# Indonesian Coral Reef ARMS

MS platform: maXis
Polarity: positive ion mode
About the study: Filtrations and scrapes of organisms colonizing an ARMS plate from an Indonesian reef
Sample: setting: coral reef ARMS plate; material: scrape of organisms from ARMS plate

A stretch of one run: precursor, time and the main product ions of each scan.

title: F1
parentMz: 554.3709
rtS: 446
mz_array: [554.367,552.307,552.292,533.283,510.338,475.158,370.875,341.178,301.062,293.291,281.135,233.167,223.090,107.084]
intensity_array: [100,47,46,43,45,44,49,42,46,42,46,46,56,46]

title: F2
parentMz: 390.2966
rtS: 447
mz_array: [390.300,310.965,305.242,276.186,262.176,261.131,245.092,223.120,203.102,186.164,161.130,147.109,129.063,111.119]
intensity_array: [100,32,32,51,47,31,29,31,31,30,29,56,29,34]

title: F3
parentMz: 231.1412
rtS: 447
mz_array: [191.120,182.989,167.040,162.978,153.088,151.110,150.133,142.999,135.032,131.001,121.100,115.024,114.960,99.044]
intensity_array: [35,51,42,42,44,50,33,36,34,100,34,33,47,32]

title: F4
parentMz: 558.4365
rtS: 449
mz_array: [558.435,555.851,555.285,416.868,361.266,346.256,345.046,311.309,304.266,304.196,256.262,203.098,121.098,97.067]
intensity_array: [100,20,35,24,25,24,22,21,23,23,76,24,22,31]

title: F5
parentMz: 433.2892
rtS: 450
mz_array: [433.289,431.260,353.268,321.197,295.199,295.117,285.238,223.107,157.108,151.078,130.999,109.098,101.068,95.085]
intensity_array: [100,69,26,24,28,25,23,37,24,26,31,24,23,33]

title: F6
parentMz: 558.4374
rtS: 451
mz_array: [558.430,555.359,501.344,396.051,379.888,374.161,353.215,299.899,265.114,257.264,256.260,243.042,235.133,62.032]
intensity_array: [100,15,13,17,15,14,12,13,13,28,85,12,13,15]

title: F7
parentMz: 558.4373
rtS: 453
mz_array: [558.436,556.423,495.183,393.299,382.730,359.181,302.245,281.169,277.112,257.264,256.259,226.114,220.092,193.081]
intensity_array: [75,14,12,13,11,18,12,12,13,26,100,14,11,11]

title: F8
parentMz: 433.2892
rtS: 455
mz_array: [431.348,431.249,376.201,337.237,334.116,332.230,293.178,257.116,250.181,244.126,137.061,136.066,125.022,123.046]
intensity_array: [56,100,60,59,59,62,61,71,59,66,58,64,68,59]

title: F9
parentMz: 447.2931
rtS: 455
mz_array: [447.293,444.069,405.254,385.363,359.262,349.262,333.189,331.176,319.192,275.127,250.978,201.781,133.021,69.101]
intensity_array: [100,41,32,32,32,32,33,31,31,34,42,35,36,32]

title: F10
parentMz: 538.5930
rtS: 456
mz_array: [538.593,536.293,415.848,363.168,343.214,336.215,323.144,282.320,254.132,202.106,173.074,129.054,123.042,111.077]
intensity_array: [100,36,36,34,37,34,35,48,40,43,34,42,36,34]

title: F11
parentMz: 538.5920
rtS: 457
mz_array: [538.588,519.158,437.302,419.302,403.218,346.212,330.333,295.149,240.224,197.098,177.043,147.117,144.074,125.063]
intensity_array: [100,36,33,54,33,35,34,66,38,34,36,34,42,36]

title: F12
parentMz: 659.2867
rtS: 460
mz_array: [659.290,642.776,525.234,433.256,361.270,359.241,353.268,331.136,308.159,307.155,259.157,244.155,193.081,101.058]
intensity_array: [100,31,47,30,28,31,30,30,31,31,32,30,33,33]
